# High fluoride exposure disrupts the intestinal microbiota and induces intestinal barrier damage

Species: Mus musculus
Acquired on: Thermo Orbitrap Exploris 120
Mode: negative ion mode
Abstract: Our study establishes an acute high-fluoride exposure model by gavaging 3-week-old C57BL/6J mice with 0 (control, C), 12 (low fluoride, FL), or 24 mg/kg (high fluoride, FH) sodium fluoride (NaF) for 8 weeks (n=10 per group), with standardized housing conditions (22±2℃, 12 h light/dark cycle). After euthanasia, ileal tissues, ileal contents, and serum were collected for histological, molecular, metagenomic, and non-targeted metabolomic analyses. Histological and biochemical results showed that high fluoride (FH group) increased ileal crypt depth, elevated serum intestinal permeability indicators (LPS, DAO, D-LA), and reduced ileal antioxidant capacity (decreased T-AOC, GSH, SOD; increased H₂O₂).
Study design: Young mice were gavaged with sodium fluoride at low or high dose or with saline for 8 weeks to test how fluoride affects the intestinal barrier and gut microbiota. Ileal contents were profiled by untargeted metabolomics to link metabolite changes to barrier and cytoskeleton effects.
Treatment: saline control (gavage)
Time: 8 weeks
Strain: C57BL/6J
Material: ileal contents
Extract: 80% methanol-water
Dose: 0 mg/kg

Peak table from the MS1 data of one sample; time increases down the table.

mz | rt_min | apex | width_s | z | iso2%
361.2010 | 6.35 | 6.4e5 | 3 | 1 | -
430.3315 | 6.35 | 5.6e5 | 4 | - | -
458.2724 | 6.35 | 5.1e5 | 2 | 1 | -
721.3247 | 6.35 | 7.2e5 | 3 | - | -
739.3352 | 6.35 | 4.4e5 | 2 | 1 | -
102.9318 | 6.36 | 2.3e6 | 26 | - | -
117.9284 | 6.37 | 3.1e6 | 3 | - | -
521.3322 | 6.37 | 1.1e6 | 2 | 1 | -
420.1155 | 6.37 | 1.1e6 | 2 | 1 | 30
116.9315 | 6.37 | 5.1e5 | 2 | 1 | -
686.3631 | 6.37 | 4.5e5 | 2 | 1 | -
687.5196 | 6.37 | 6.1e5 | 4 | - | -
605.2944 | 6.37 | 4.4e5 | 3 | 1 | 48
301.2167 | 6.38 | 6.5e5 | 3 | 1 | -
715.2483 | 6.38 | 4.9e5 | 6 | 1 | 39
449.1471 | 6.38 | 4.8e5 | 3 | - | -
444.3111 | 6.38 | 1.8e6 | 2 | 1 | -
356.1858 | 6.38 | 1.7e6 | 2 | 1 | -
479.3370 | 6.38 | 5.9e5 | 2 | - | -
433.3311 | 6.38 | 5.3e5 | 2 | 1 | -
551.3070 | 6.38 | 4.4e5 | 8 | 1 | -
312.2537 | 6.38 | 4.7e5 | 2 | - | -
594.3766 | 6.40 | 1.1e6 | 6 | - | -
453.1942 | 6.41 | 7.4e5 | 2 | 1 | -
434.2726 | 6.42 | 8.2e5 | 2 | 1 | -
100.9293 | 6.42 | 7.2e5 | 4 | - | -
464.3137 | 6.43 | 7.6e5 | 5 | - | -
613.4050 | 6.43 | 5.8e5 | 7 | 1 | -
534.1977 | 6.43 | 5.2e5 | 2 | 1 | -
439.2845 | 6.44 | 2.1e6 | 2 | 1 | 5
382.2953 | 6.44 | 8.5e5 | 2 | 1 | -
297.2429 | 6.44 | 7.7e5 | 3 | 1 | -
396.1157 | 6.44 | 9.0e5 | 2 | 1 | 34
611.4074 | 6.45 | 1.7e6 | 6 | 1 | -
334.2511 | 6.45 | 5.8e5 | 2 | - | -
116.9306 | 6.45 | 5.9e5 | 1 | - | -
410.2725 | 6.46 | 2.7e6 | 2 | 1 | 6
510.1979 | 6.46 | 1.4e6 | 2 | 1 | 8
609.4725 | 6.46 | 5.1e5 | 2 | 1 | -
451.2719 | 6.46 | 4.6e5 | 4 | 1 | -
351.2019 | 6.47 | 2.7e6 | 2 | 1 | 8
619.2784 | 6.47 | 4.6e5 | 3 | 1 | -
547.3480 | 6.47 | 1.4e6 | 3 | 1 | 11
497.2760 | 6.47 | 4.5e5 | 4 | 1 | -
703.5143 | 6.48 | 1.2e6 | 3 | 1 | 15
455.3158 | 6.49 | 5.0e5 | 2 | 1 | -
847.6658 | 6.49 | 1.1e6 | 3 | 1 | 20
501.3213 | 6.49 | 4.7e5 | 2 | 1 | -
623.4154 | 6.50 | 3.5e6 | 3 | 1 | 8
608.3740 | 6.50 | 1.4e6 | 2 | 1 | 11
543.4621 | 6.50 | 1.3e6 | 2 | 1 | 6
307.2040 | 6.50 | 6.1e5 | 3 | - | -
339.2144 | 6.50 | 1.3e6 | 3 | 1 | -
723.3402 | 6.50 | 4.6e5 | 3 | 1 | -
402.3006 | 6.51 | 5.0e5 | 2 | 1 | -
116.9312 | 6.51 | 5.0e5 | 2 | - | -
338.2694 | 6.51 | 1.0e6 | 3 | 1 | -
441.3002 | 6.51 | 7.6e5 | 3 | 1 | -
100.9293 | 6.51 | 6.4e5 | 8 | - | -
456.3474 | 6.52 | 6.9e5 | 5 | 1 | -
285.2430 | 6.52 | 3.4e6 | 3 | 1 | -
474.3010 | 6.52 | 1.8e6 | 2 | 1 | 8
473.3265 | 6.52 | 6.7e5 | 3 | 1 | -
574.2264 | 6.52 | 6.0e5 | 2 | 1 | 16
400.2849 | 6.54 | 4.7e5 | 3 | 1 | -
102.9377 | 6.55 | 7.6e5 | 8 | - | -
492.0676 | 6.55 | 4.9e5 | 3 | - | -
165.0190 | 6.55 | 4.5e5 | 4 | - | -
378.3004 | 6.56 | 1.8e6 | 2 | 1 | -
494.3228 | 6.56 | 1.2e6 | 5 | 1 | -
478.2256 | 6.56 | 8.0e5 | 2 | 1 | -
413.3629 | 6.56 | 5.4e5 | 5 | - | -
425.1627 | 6.56 | 1.6e6 | 2 | 1 | -
488.0737 | 6.56 | 1.5e6 | 3 | 1 | 101
440.3164 | 6.56 | 6.2e5 | 2 | 1 | -
738.3940 | 6.56 | 5.6e5 | 3 | 1 | 21
903.6694 | 6.56 | 5.3e5 | 3 | 1 | 25
395.2197 | 6.56 | 4.7e5 | 2 | 1 | -
132.9000 | 6.57 | 1.7e6 | 19 | - | -
446.1312 | 6.57 | 1.4e6 | 3 | 1 | 34
327.1262 | 6.57 | 2.9e6 | 2 | 1 | -
377.1417 | 6.57 | 1.1e6 | 1 | - | -
100.9292 | 6.57 | 8.8e5 | 5 | - | -
475.1628 | 6.57 | 6.1e5 | 4 | 1 | -
471.2774 | 6.57 | 4.6e5 | 2 | - | -
100.9388 | 6.58 | 7.6e5 | 3 | - | -
360.2665 | 6.59 | 1.4e6 | 3 | 1 | 38
155.8653 | 6.59 | 7.6e5 | 9 | - | -
370.2953 | 6.60 | 9.6e5 | 3 | 1 | -
153.8683 | 6.60 | 1.2e6 | 10 | - | -
293.2116 | 6.60 | 6.0e5 | 4 | 1 | -
197.8076 | 6.61 | 3.4e6 | 10 | - | -
195.8105 | 6.61 | 2.7e6 | 11 | - | -
199.8046 | 6.61 | 1.6e6 | 11 | - | -
605.4051 | 6.61 | 8.4e5 | 4 | 1 | 12
450.3005 | 6.61 | 2.6e6 | 2 | 1 | 6
550.2257 | 6.61 | 5.3e5 | 2 | 1 | -
297.2429 | 6.63 | 1.3e6 | 3 | 1 | -
579.3890 | 6.64 | 6.1e5 | 3 | 1 | -
447.3471 | 6.64 | 5.7e5 | 3 | 1 | -
463.3090 | 6.64 | 4.7e5 | 6 | - | -
339.2320 | 6.65 | 2.6e6 | 3 | 1 | -
424.3293 | 6.66 | 1.5e6 | 5 | - | -
117.9284 | 6.66 | 2.8e6 | 3 | - | -
352.2847 | 6.66 | 5.6e5 | 3 | 1 | -
372.1155 | 6.67 | 5.2e5 | 1 | - | -
703.5140 | 6.67 | 2.7e6 | 3 | 1 | 11
416.3160 | 6.67 | 7.5e5 | 2 | 1 | -
100.9288 | 6.68 | 1.1e6 | 4 | - | -
100.9388 | 6.68 | 9.3e5 | 3 | - | -
100.9596 | 6.68 | 4.4e5 | 3 | - | -
353.1415 | 6.68 | 2.7e6 | 3 | 1 | -
462.2771 | 6.68 | 1.4e6 | 2 | 1 | 32
363.2661 | 6.69 | 8.6e5 | 3 | 1 | 39
468.0677 | 6.69 | 4.6e5 | 3 | 1 | -
427.2149 | 6.69 | 3.5e6 | 3 | 1 | 4
620.4807 | 6.69 | 2.6e6 | 3 | 1 | 33
702.4394 | 6.69 | 2.5e6 | 6 | 1 | 20
401.1627 | 6.69 | 2.2e6 | 2 | 1 | -
422.1312 | 6.69 | 2.1e6 | 3 | 1 | 32
760.5566 | 6.69 | 2.1e6 | 6 | 1 | 15
451.1625 | 6.69 | 7.2e5 | 4 | - | -
709.3970 | 6.69 | 5.4e5 | 3 | - | -
750.5282 | 6.69 | 5.1e5 | 7 | 1 | 34
690.5799 | 6.69 | 5.0e5 | 3 | - | -
230.0527 | 6.69 | 4.9e5 | 3 | - | -
464.0736 | 6.70 | 1.6e6 | 3 | 1 | 95
100.9291 | 6.70 | 1.4e6 | 4 | - | -
100.9368 | 6.70 | 1.3e6 | 5 | - | -
137.8916 | 6.70 | 1.3e6 | 5 | - | -
690.3941 | 6.70 | 9.9e5 | 3 | 1 | 27
102.9376 | 6.70 | 9.9e5 | 3 | - | -
375.1837 | 6.70 | 4.9e5 | 3 | - | -
490.1656 | 6.70 | 4.5e5 | 2 | 1 | -
303.2323 | 6.70 | 2.4e6 | 3 | 1 | -
100.9299 | 6.70 | 1.1e6 | 3 | - | -
165.0189 | 6.70 | 6.0e5 | 4 | - | -
100.9599 | 6.70 | 6.0e5 | 2 | - | -
616.2050 | 6.71 | 1.2e6 | 4 | 1 | 71
492.2415 | 6.72 | 8.3e5 | 2 | 1 | -
429.1943 | 6.72 | 7.0e5 | 3 | 1 | -
720.4058 | 6.72 | 5.7e5 | 13 | - | -
392.3159 | 6.72 | 2.4e6 | 3 | 1 | -
585.3425 | 6.74 | 1.9e6 | 3 | 1 | 8
234.8194 | 6.74 | 1.1e6 | 6 | - | -
433.2615 | 6.76 | 7.4e5 | 6 | 1 | -
407.2644 | 6.77 | 7.9e5 | 2 | 1 | -
591.2657 | 6.78 | 1.1e6 | 8 | 1 | 25
244.8482 | 6.79 | 5.7e5 | 14 | - | -
554.3362 | 6.79 | 1.7e6 | 7 | 1 | 19
620.4808 | 6.80 | 1.8e6 | 1 | 1 | 35
655.4425 | 6.80 | 1.2e6 | 2 | 1 | -
440.0735 | 6.80 | 1.2e6 | 4 | - | -
442.0708 | 6.80 | 1.2e6 | 4 | - | -
672.4503 | 6.80 | 7.1e5 | 2 | 1 | -
590.4919 | 6.80 | 7.0e5 | 1 | - | -
690.5793 | 6.80 | 6.6e5 | 1 | - | -
720.4490 | 6.80 | 5.9e5 | 3 | 1 | -
572.4806 | 6.80 | 2.6e6 | 1 | 1 | 28
616.2051 | 6.80 | 1.9e6 | 4 | 1 | 71
429.1734 | 6.80 | 1.7e6 | 3 | 1 | -
341.1416 | 6.80 | 1.4e6 | 3 | 1 | -
598.4966 | 6.80 | 9.8e5 | 1 | 1 | -
638.4911 | 6.80 | 7.0e5 | 1 | - | -
100.9260 | 6.80 | 7.0e5 | 4 | - | -
427.2150 | 6.80 | 7.0e5 | 3 | - | -
772.5384 | 6.80 | 5.5e5 | 1 | - | -
83.9310 | 6.80 | 5.4e5 | 5 | - | -
398.1311 | 6.81 | 2.6e6 | 3 | 1 | -
100.9289 | 6.81 | 1.9e6 | 4 | - | -
146.9271 | 6.81 | 1.7e6 | 9 | - | -
716.5180 | 6.81 | 1.1e6 | 6 | - | -
100.9391 | 6.81 | 8.2e5 | 8 | - | -
479.2791 | 6.81 | 7.1e5 | 3 | - | -
886.6610 | 6.81 | 6.9e5 | 4 | - | -
862.6600 | 6.81 | 5.8e5 | 2 | - | -
620.4247 | 6.81 | 5.4e5 | 4 | - | -
620.2009 | 6.81 | 4.6e5 | 4 | - | -
632.5158 | 6.81 | 4.5e5 | 3 | - | -
618.4692 | 6.81 | 4.5e5 | 4 | - | -
100.9368 | 6.81 | 2.0e6 | 6 | - | -
609.2762 | 6.81 | 1.5e6 | 4 | 1 | -
419.2558 | 6.81 | 1.2e6 | 4 | - | -
633.4353 | 6.81 | 1.0e6 | 2 | 1 | -
459.3310 | 6.81 | 9.3e5 | 2 | - | -
100.9596 | 6.81 | 8.4e5 | 1 | - | -
403.2340 | 6.81 | 8.1e5 | 3 | - | -
602.4457 | 6.81 | 7.6e5 | 3 | - | -
712.6444 | 6.81 | 5.9e5 | 3 | - | -
513.2882 | 6.81 | 5.7e5 | 4 | - | -
557.2761 | 6.81 | 5.1e5 | 4 | - | -
423.3256 | 6.81 | 4.8e5 | 2 | - | -
824.5131 | 6.81 | 4.4e5 | 5 | - | -
399.3469 | 6.82 | 3.6e6 | 3 | 1 | -
700.6082 | 6.82 | 3.6e6 | 3 | 1 | 15
383.3520 | 6.82 | 3.2e6 | 3 | 1 | -
339.1989 | 6.82 | 2.6e6 | 3 | 1 | -
271.2273 | 6.82 | 2.0e6 | 3 | 1 | -
559.4727 | 6.82 | 1.8e6 | 2 | 1 | 14
479.3189 | 6.82 | 1.5e6 | 3 | - | -
